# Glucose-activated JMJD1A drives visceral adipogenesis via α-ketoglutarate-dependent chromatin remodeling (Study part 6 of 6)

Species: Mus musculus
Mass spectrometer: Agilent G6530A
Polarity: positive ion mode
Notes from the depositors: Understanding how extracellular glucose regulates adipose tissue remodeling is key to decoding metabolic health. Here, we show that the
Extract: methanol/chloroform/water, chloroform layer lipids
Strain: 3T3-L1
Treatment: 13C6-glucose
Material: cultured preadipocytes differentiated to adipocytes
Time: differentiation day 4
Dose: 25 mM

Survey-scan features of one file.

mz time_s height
326.341 485 3.5e2
401.290 485 3.3e2
367.371 485 2.8e2
225.132 486 4.0e2
372.257 487 7.3e2
336.324 487 1.2e3
554.496 487 7.6e2
748.547 487 5.9e2
385.327 487 3.8e2
558.503 487 3.4e2
386.333 487 3.3e2
448.290 487 3.3e2
436.397 488 1.2e3
396.351 488 5.3e2
716.564 488 2.8e2
648.458 488 2.7e2
748.541 489 6.5e2
269.212 489 4.4e2
1169.706 489 4.2e2
112.078 489 3.6e2
732.483 489 5.5e2
409.334 490 4.9e2
225.136 490 4.0e2
734.527 490 3.1e2
441.354 490 2.9e2
427.366 491 3.4e2
122.096 491 3.1e2
272.257 491 2.8e2
535.471 492 5.4e2
114.109 492 3.1e2
466.352 493 8.4e2
495.488 493 6.7e2
803.540 493 9.0e2
429.240 493 7.8e2
490.388 493 6.2e2
262.252 493 4.8e2
503.385 493 4.6e2
784.620 493 3.8e2
207.163 493 3.6e2
413.265 494 1.0e3
452.339 494 3.4e2
449.335 494 3.3e2
682.557 495 6.2e2
538.513 495 5.6e2
467.354 495 3.0e2
674.475 495 9.0e2
252.188 495 7.9e2
862.621 495 6.1e2
1135.706 495 5.2e2
274.093 495 3.8e2
292.102 495 3.3e2
438.354 495 2.8e2
414.297 496 3.4e2
520.507 496 3.4e2
324.237 496 2.7e2
111.046 497 5.5e2
573.486 497 1.1e3
580.431 497 8.3e2
259.190 497 5.6e2
387.362 497 4.1e2
147.066 497 3.4e2
401.340 498 8.6e2
647.510 498 5.4e2
129.055 498 4.6e2
402.347 498 4.4e2
270.282 498 4.0e2
109.074 498 3.8e2
568.509 498 3.6e2
403.356 498 3.6e2
369.349 498 3.0e2
185.114 498 2.8e2
284.295 499 3.9e2
133.088 499 2.8e2
577.508 499 2.8e2
362.339 499 2.7e2
746.506 499 3.1e2
857.516 500 7.1e2
172.147 500 6.9e2
702.210 500 6.7e2
174.128 500 5.7e2
326.339 500 5.5e2
282.281 500 3.2e2
585.482 500 2.9e2
397.330 501 6.0e2
414.303 501 5.7e2
722.529 501 5.7e2
203.122 501 2.8e2
296.243 501 7.3e2
606.447 501 6.8e2
116.107 501 5.3e2
101.069 501 4.2e2
188.130 501 3.6e2
255.231 501 3.4e2
372.322 501 3.4e2
750.546 501 3.0e2
183.091 501 3.0e2
700.497 501 3.0e2
425.362 501 2.8e2
340.292 502 5.0e2
111.091 502 4.7e2
102.129 502 3.2e2
665.482 502 3.2e2
324.232 502 3.2e2
777.578 502 3.1e2
556.511 503 9.6e2
365.358 503 5.2e2
560.523 503 4.8e2
448.287 503 3.0e2
555.507 503 8.2e2
558.516 503 7.3e2
557.513 503 7.1e2
650.473 503 4.9e2
559.520 503 4.8e2
688.491 503 4.3e2
107.071 503 3.4e2
168.040 503 2.9e2
282.275 503 2.8e2
155.108 503 2.8e2
883.534 504 6.9e2
429.369 504 6.3e2
280.164 504 4.9e2
662.475 504 4.9e2
740.513 504 4.8e2
399.346 504 3.6e2
313.327 505 5.5e2
396.353 505 3.8e2
427.375 505 3.2e2
737.506 505 1.1e3
611.504 505 6.9e2
612.505 505 5.0e2
404.235 505 4.0e2
706.499 505 3.6e2
425.368 505 3.1e2
127.082 505 3.0e2
742.523 506 3.9e2
802.595 506 3.5e2
326.339 507 5.5e2
587.512 507 3.5e2
112.076 507 3.1e2
313.330 507 3.0e2
283.262 507 7.4e2
280.263 507 5.9e2
437.343 507 4.1e2
586.539 507 4.0e2
804.594 507 3.9e2
750.553 507 3.3e2
866.574 507 3.0e2
139.118 507 2.7e2
679.501 508 1.2e3
582.526 508 1.0e3
680.501 508 9.8e2
835.529 508 7.5e2
470.419 508 7.4e2
584.532 508 5.7e2
714.502 508 5.5e2
385.275 508 5.1e2
367.335 508 4.0e2
300.285 508 3.4e2
741.526 508 2.7e2
824.571 509 3.3e2
683.511 509 3.1e2
282.280 509 2.9e2
177.113 509 2.8e2
838.545 509 3.9e2
739.513 509 3.2e2
750.536 510 5.6e2
411.388 510 3.4e2
700.493 511 4.1e2
209.201 511 3.6e2
188.132 511 3.5e2
199.171 511 3.1e2
808.514 511 5.6e2
350.340 512 9.6e2
776.570 512 5.6e2
225.133 512 4.1e2
780.543 512 3.4e2
661.527 513 1.2e3
764.530 513 4.0e2
111.117 513 3.8e2
785.519 513 2.8e2
372.251 513 4.9e2
424.260 513 3.7e2
536.442 513 3.7e2
473.318 513 3.4e2
183.086 513 3.2e2
699.541 513 3.1e2
765.524 513 2.8e2
168.036 513 2.7e2
649.517 514 1.2e3
800.573 514 3.6e2
268.299 514 3.5e2
114.112 514 3.2e2
406.217 514 2.9e2
809.513 514 2.8e2
606.525 514 2.7e2
411.346 515 1.0e3
664.489 515 6.0e2
587.502 515 4.6e2
114.107 515 4.5e2
396.356 515 3.1e2
